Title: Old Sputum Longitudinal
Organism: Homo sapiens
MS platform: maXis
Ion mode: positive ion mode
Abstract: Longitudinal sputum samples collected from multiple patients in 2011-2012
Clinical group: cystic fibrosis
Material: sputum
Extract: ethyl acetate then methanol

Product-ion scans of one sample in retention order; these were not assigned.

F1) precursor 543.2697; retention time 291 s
          Product m/z    relative abundance
===========================================
              437.190                   999
              438.198                   611
              339.217                   242
              293.114                   189
              158.957                   169
              307.972                   166
              303.124                   160
              422.480                   155
              136.118                   152
              188.067                   146
              378.824                   146
              417.258                   141
              399.107                   135
              311.090                   132
              340.218                   129
              396.943                   129
              244.785                   124
              331.193                   124
              435.871                   124
              295.127                   121
              437.892                   115
              504.947                   115
              227.112                   113
              262.956                   113
              293.080                   110
              413.883                   110
              420.226                   110
              478.336                   107

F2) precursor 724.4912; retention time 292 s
          Product m/z    relative abundance
===========================================
              437.193                   999
              438.191                   547
              184.070                   115
              185.078                   107
              361.219                   106
              386.321                   100
              590.718                   100
              309.126                    96
              228.088                    90
              437.397                    90
              720.586                    89
              438.238                    84
              611.773                    81
              131.091                    77
              171.067                    77
              212.095                    77
              494.280                    76
              708.922                    76
              110.065                    74
              590.786                    74
              120.961                    71
              440.198                    71
              528.308                    70
              628.972                    70
              372.806                    68
              126.109                    66
              199.147                    65
              356.831                    63

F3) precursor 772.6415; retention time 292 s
          Product m/z    relative abundance
===========================================
              184.067                   999
              437.188                   292
              186.070                   138
              169.085                   134
              628.528                   126
              151.000                   122
              415.233                   120
              312.198                   116
              356.903                   106
              587.290                   106
              520.776                   102
              535.746                   102
              612.304                   102
              743.598                   102
              164.006                   100
              436.287                   100
              539.169                   100
              454.220                    98
              770.375                    98
              492.380                    96
               59.925                    94
              103.920                    94
              322.053                    94
              627.960                    94
              283.105                    92
              746.873                    92
              185.069                    90
              226.950                    88

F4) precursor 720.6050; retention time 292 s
          Product m/z    relative abundance
===========================================
              437.191                   999
              184.067                   414
              438.197                   248
              453.165                   158
              458.688                   117
              269.315                   112
              423.303                   108
              550.476                   108
              311.164                   104
              104.099                   100
              706.344                   100
              182.045                    98
              323.147                    96
              523.276                    96
              562.684                    96
              595.943                    96
              557.914                    92
              185.071                    85
              309.132                    85
              603.128                    81
              431.893                    79
              516.906                    77
              718.579                    77
              591.318                    69
              494.744                    67
              309.164                    65
              327.194                    65
              437.052                    62

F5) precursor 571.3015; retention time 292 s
          Product m/z    relative abundance
===========================================
              437.187                   999
              520.413                   378
              350.896                   366
              438.217                   360
              423.671                   335
              185.164                   323
              405.235                   317
              438.190                   280
               97.021                   274
              107.958                   274
              339.221                   244
              434.124                   244
              394.850                   238
              200.143                   219
              370.164                   219
              436.935                   207
              341.240                   201
              520.807                   201
              339.984                   195
              504.188                   183
              517.159                   177
              438.096                   146
              344.120                   128
              342.840                   122

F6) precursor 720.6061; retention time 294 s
          Product m/z    relative abundance
===========================================
              437.190                   999
              184.067                   606
              438.191                   434
              453.168                   241
              236.077                   170
              304.792                   165
              297.254                   159
              403.223                   154
              675.884                   151
              324.099                   145
              303.318                   137
              399.664                   137
              692.401                   137
              440.506                   135
              678.344                   132
              677.049                   129
              108.066                   126
              309.860                   123
              309.129                   121
              577.529                   118
              343.257                   115
              390.890                   115
              185.077                   112
              213.163                   112
              471.261                   112
              120.074                   110
              508.306                   107
              535.203                   107

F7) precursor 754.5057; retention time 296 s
          Product m/z    relative abundance
===========================================
              340.277                   999
              437.190                   510
              341.282                   200
              439.198                   157
              275.279                    92
              381.907                    91
              438.193                    91
              136.069                    82
              486.271                    79
              674.659                    79
              166.053                    78
              286.168                    76
              489.206                    76
              395.217                    75
              344.138                    73
              356.132                    73
              257.778                    72
              525.261                    72
              612.358                    72
              330.683                    70
              340.204                    70
              364.291                    69
              743.380                    69
              246.838                    67
              452.877                    67
              205.147                    64
              215.163                    63
              342.273                    63

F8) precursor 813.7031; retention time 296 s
          Product m/z    relative abundance
===========================================
              184.068                   999
              437.193                   443
              810.600                   179
              185.075                   141
              438.201                   127
              646.814                    99
              226.004                    97
              274.082                    97
              366.140                    97
              230.114                    94
              404.298                    92
              207.990                    90
              439.200                    90
              544.331                    90
              102.046                    89
              445.220                    89
              635.986                    89
              124.990                    87
              397.042                    87
               79.981                    82
              337.267                    82
              184.112                    80
              103.857                    78
              632.609                    78
              697.483                    78
              136.901                    76
              171.067                    76
              397.233                    76

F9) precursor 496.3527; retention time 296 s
          Product m/z    relative abundance
===========================================
              184.068                   999
              104.099                   534
              311.255                   356
              443.836                   350
              453.173                   350
              233.045                   327
              269.073                   327
              388.385                   327
              299.997                   316
              339.206                   310
              338.302                   299
              295.076                   281
              274.171                   276
              258.072                   270
              283.276                   258
              489.175                   258
              120.070                   253
              235.051                   241
              290.056                   241
              111.037                   230
              401.918                   230
              239.060                   224
              454.160                   218
              185.010                   212
              453.330                   212
              161.003                   195
              277.073                   195
              335.239                   190

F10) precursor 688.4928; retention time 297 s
          Product m/z    relative abundance
===========================================
              274.271                   999
              275.275                   281
              437.187                   144
              636.865                   128
              169.129                   103
              426.678                   103
              259.092                   101
              644.747                   101
              137.069                    99
              221.022                    99
              131.072                    97
              438.183                    97
              296.253                    95
              439.938                    93
              342.943                    89
              409.149                    85
              119.076                    83
              399.214                    83
              212.110                    80
              451.033                    76
              505.363                    76
              157.124                    74
              447.141                    74
              461.205                    74
              229.116                    72
              355.086                    72
              257.127                    70
              275.048                    70

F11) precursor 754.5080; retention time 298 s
          Product m/z    relative abundance
===========================================
              340.277                   999
              437.188                   447
              341.283                   400
              184.067                   313
              754.508                   218
              281.717                   185
              312.189                   179
              578.326                   179
              340.886                   173
              419.170                   164
              544.999                   158
              169.087                   155
              674.617                   155
              339.283                   152
              585.848                   149
              205.004                   140
              441.283                   140
              453.164                   140
              300.190                   137
              588.538                   137
              397.189                   134
              555.307                   134
              629.190                   134
              670.984                   134
              186.072                   128
              438.187                   128
              742.783                   128
              484.885                   125

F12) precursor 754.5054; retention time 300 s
          Product m/z    relative abundance
===========================================
              340.278                   999
              341.281                   227
              437.192                   171
              438.195                    48

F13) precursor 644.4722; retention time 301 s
          Product m/z    relative abundance
===========================================
              230.245                   999
              231.247                   475
              454.415                   433
              634.843                   349
              459.194                   337
              375.885                   331
              226.946                   325
              319.893                   319
              137.824                   313
              408.023                   313
              210.141                   307
              304.907                   307
              361.994                   307
              582.238                   307
              599.526                   301
              117.084                   295
              463.026                   295
              505.461                   295
              535.755                   295
              601.140                   295
              472.160                   283
              254.143                   265
              437.188                   259
              625.379                   259
              213.238                   253
              132.072                   247
              323.257                   241
              387.178                   241

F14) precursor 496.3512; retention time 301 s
          Product m/z    relative abundance
===========================================
              184.069                   999
              277.075                   238
              170.990                   231
              437.187                   190
              314.278                   187
              349.953                   187
              313.273                   184
              422.185                   181
              295.086                   174
              235.060                   171
              301.080                   165
              331.048                   165
              226.947                   162
              352.339                   162
              459.134                   162
              478.329                   162
              104.098                   159
              158.967                   152
              185.007                   149
              185.069                   149
              231.005                   149
              250.959                   149
              261.950                   149
              269.066                   143
              404.974                   140
              166.040                   136
              319.071                   130
              469.177                   130

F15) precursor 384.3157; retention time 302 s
          Product m/z    relative abundance
===========================================
              175.019                   999
              242.930                   767
              134.112                   739
              380.346                   657
              144.100                   643
              332.211                   630
              342.917                   602
              109.057                   575
              161.011                   561
              318.983                   561
              382.323                   547
              107.971                   534
              129.044                   534
              135.865                   493
              162.940                   493
              368.187                   466
              358.016                   383
              382.195                   383
              380.144                   369
              382.385                   329
              244.907                   260
              331.874                   260
              382.712                   233
              332.349                   137

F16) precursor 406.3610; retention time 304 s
          Product m/z    relative abundance
===========================================
              300.286                   999
              344.311                   494
              301.287                   145
              238.246                   134
              339.209                   128
              345.319                   119
              146.112                   104
              316.047                    96
              124.994                    95
              274.897                    89
              282.914                    89
              132.095                    84
              241.265                    84
              147.116                    83
              386.861                    81
              157.109                    78
              388.335                    78
              296.057                    77
              302.295                    77
              335.160                    72
              177.120                    71
              289.159                    71
              345.364                    69
              168.880                    68
              208.977                    68
              240.237                    68
              198.962                    66
              316.759                    66

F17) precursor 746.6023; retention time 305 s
          Product m/z    relative abundance
===========================================
              184.067                   999
              437.196                   310
              438.195                   241
              606.584                   239
              606.548                   164
              200.126                   155
              185.083                   138
              196.193                   131
              746.599                   131
              569.780                   127
              572.324                   121
              596.836                   121
              334.147                   118
              642.803                   118
              212.133                   116
              339.291                   112
              353.255                   110
              483.344                   110
              705.476                   108
              284.127                   105
              325.174                   101
              334.292                   101
              578.519                    97
              605.554                    97
              254.143                    93
              330.343                    90
              267.254                    88
              300.183                    88

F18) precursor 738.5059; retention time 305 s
          Product m/z    relative abundance
===========================================
              437.190                   999
              438.194                   399
              184.067                   263
              453.159                   190
              439.193                   147
               48.911                   129
              575.532                   129
              466.806                   125
              734.568                   125
              460.854                   120
              590.727                   116
              297.120                   106
              432.198                   106
              163.996                   102
              328.941                   102
              119.041                   100
              629.336                   100
              550.462                    97
              301.989                    95
              735.298                    95
              158.960                    93
              570.108                    93
              535.133                    88
              239.085                    86
              683.478                    86
              324.313                    84
              518.797                    82
              549.165                    82

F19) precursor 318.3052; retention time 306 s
          Product m/z    relative abundance
===========================================
              256.257                   999
              257.257                   382
              318.303                   374
              309.048                   271
              102.080                   251
              281.106                   231
              141.038                   227
              288.885                   195
              121.055                   191
              316.316                   179
              185.080                   175
              146.109                   171
              300.290                   171
              106.083                   163
              258.270                   163
              179.099                   159
              301.280                   159
              152.014                   147
              298.307                   147
              169.885                   131
              272.280                   111
              257.280                    68
              122.967                    64

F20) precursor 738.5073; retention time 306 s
          Product m/z    relative abundance
===========================================
              437.189                   999
              184.068                   557
              438.189                   269
              453.203                   147
              297.181                   134
              400.204                   131
              226.947                   122
              454.173                   122
              357.850                   115
              187.135                   113
              216.923                   113
              276.956                   113
              341.107                   106
              723.996                   101
              129.093                    99
              453.153                    99
              683.486                    97
              201.117                    94
              317.184                    92
              515.915                    92
              683.306                    90
              455.183                    87
              560.793                    87
              437.252                    81
              411.192                    78
              735.578                    78
              190.940                    76
              274.339                    76

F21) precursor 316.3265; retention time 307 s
          Product m/z    relative abundance
===========================================
              256.258                   999
              148.994                   738
              212.202                   738
              270.275                   673
              106.079                   641
              257.276                   630
              107.081                   586
              245.938                   565
              277.085                   554
              250.033                   532
              282.924                   521
              149.048                   510
              257.066                   510
              298.311                   500
              212.225                   489
              102.082                   478
              185.123                   478
              299.308                   467
              155.083                   391
              158.000                   347
              147.108                   304
              215.142                   185

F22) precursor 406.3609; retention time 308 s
          Product m/z    relative abundance
===========================================
              323.937                   999
              124.994                   939
              331.218                   923
              136.117                   863
              106.065                   833
              222.052                   818
              345.320                   802
              256.255                   787
              300.281                   726
              283.255                   711
              319.192                   711
              136.924                   696
              121.062                   681
              105.063                   666
              126.973                   666
              335.056                   666
              264.261                   636
              266.270                   636
              344.311                   620
              376.309                   605
              132.092                   575
              357.222                   560
              189.157                   545
              102.082                   500
              163.133                   409
              339.217                   409
              369.150                   363
              356.188                   166

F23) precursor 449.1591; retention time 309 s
          Product m/z    relative abundance
===========================================
              337.019                   999
              163.011                   457
              393.081                   349
              394.082                   278
              141.036                   225
              395.103                   209
              377.959                   193
              175.011                   183
              257.972                   183
              300.289                   176
              151.015                   173
              355.021                   173
              268.114                   170
              342.202                   170
              181.019                   166
              144.045                   163
              361.135                   163
              339.019                   157
              304.250                   153
              338.021                   153
              388.341                   153
              384.863                   150
              447.262                   147
              254.898                   144
              197.158                   140
              286.866                   140
              320.241                   137
              331.207                   137

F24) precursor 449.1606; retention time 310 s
          Product m/z    relative abundance
===========================================
              337.024                   999
              336.854                   397
              355.205                   397
              151.012                   390
              394.082                   376
              187.006                   370
              136.926                   363
              192.932                   356
              154.932                   349
              227.040                   342
              393.079                   335
              105.063                   322
              417.312                   322
              298.819                   308
              411.103                   308
              311.072                   294
              365.082                   287
              355.029                   280
              300.289                   274
              308.733                   253
              369.287                   253
              175.011                   246
              384.379                   246
              355.063                   240
              263.149                   226
              393.005                   219
              163.019                   192
              339.030                   192

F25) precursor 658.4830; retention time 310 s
          Product m/z    relative abundance
===========================================
              244.259                   999
              437.193                   263
              241.101                   247
              438.189                   247
              245.259                   234
              246.178                   162
              282.058                   162
              577.011                   159
              288.918                   151
              130.069                   144
              521.133                   144
              178.213                   138
              555.045                   138
              622.099                   130
              185.080                   128
              243.082                   128
              391.279                   125
              439.187                   125
              242.104                   122
              266.160                   122
              477.044                   117
              601.188                   117
              618.165                   117
              615.181                   112
              200.815                   109
              239.118                   106
              484.806                   106
              315.937                   104

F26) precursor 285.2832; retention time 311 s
          Product m/z    relative abundance
===========================================
              270.269                   999
              106.077                   950
              135.070                   862
              212.139                   666
              110.966                   627
              189.820                   578
              241.899                   539
              227.193                   529
              255.111                   509
              119.080                   500
              244.258                   500
              216.048                   460
              128.999                   450
              238.151                   441
               83.120                   431
              269.122                   431
              102.082                   421
              113.050                   421
              212.228                   421
              158.990                   392
              163.077                   382
              238.934                   382
              269.203                   372
              239.143                   353
              268.257                   343
              108.076                   333
              226.252                   323
              137.148                   304

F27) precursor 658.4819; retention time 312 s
          Product m/z    relative abundance
===========================================
              244.259                   999
              437.194                   852
              245.258                   512
              241.102                   506
              144.069                   435
              438.219                   423
              133.084                   416
               54.979                   365
              401.080                   365
              158.965                   320
              344.193                   320
              271.018                   314
              628.315                   307
              521.147                   269
              462.667                   263
              470.752                   263
              382.848                   256
              334.958                   224
              455.128                   218
              225.098                   211
              480.218                   211
              523.161                   211
              350.206                   205
              610.429                   205
              344.012                   199
              431.210                   192
               90.966                   186
              272.136                   186

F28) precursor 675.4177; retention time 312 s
          Product m/z    relative abundance
===========================================
              437.190                   999
              438.233                   283
              652.682                   237
              174.083                   229
              616.184                   229
              438.195                   225
              673.393                   200
              489.179                   187
              336.916                   179
              177.105                   175
              335.151                   175
              458.512                   175
              321.168                   171
              540.083                   171
              611.216                   171
              442.462                   166
              618.186                   166
              520.176                   154
              673.453                   133
              559.809                   129
              502.808                   112
              450.027                   108
              483.003                   104
              341.096                   100
              593.128                   100
              313.041                    67
              439.175                    46

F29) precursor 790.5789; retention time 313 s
          Product m/z    relative abundance
===========================================
              605.551                   999
              184.067                   830
              606.547                   372
              339.291                   346
              437.192                   346
              604.540                   289
              603.531                   286
              375.241                   203
              788.604                   183
              146.843                   180
              185.068                   172
              591.768                   172
              247.858                   169
               97.095                   166
              294.939                   166
              435.796                   166
              342.317                   163
              605.609                   160
              607.553                   155
              246.229                   152
              304.893                   152
              594.205                   149
              626.853                   146
              651.676                   146
              120.074                   140
              692.574                   140
              340.285                   137
              635.731                   137

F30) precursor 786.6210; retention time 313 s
          Product m/z    relative abundance
===========================================
              184.068                   999
              605.546                   459
              603.533                   363
              437.186                   296
              606.559                   216
              604.530                   172
              569.353                   147
              373.198                   142
              136.069                   140
              419.256                   140
              509.383                   138
              368.317                   133
              442.789                   133
              246.141                   124
              310.312                   122
              632.960                   117
              667.094                   117
              750.242                   117
              627.237                   115
              639.162                   113
              124.994                   110
              478.911                   110
              603.590                   110
              156.977                   108
              165.984                   106
              204.111                   103
              341.299                   103
              304.990                   101
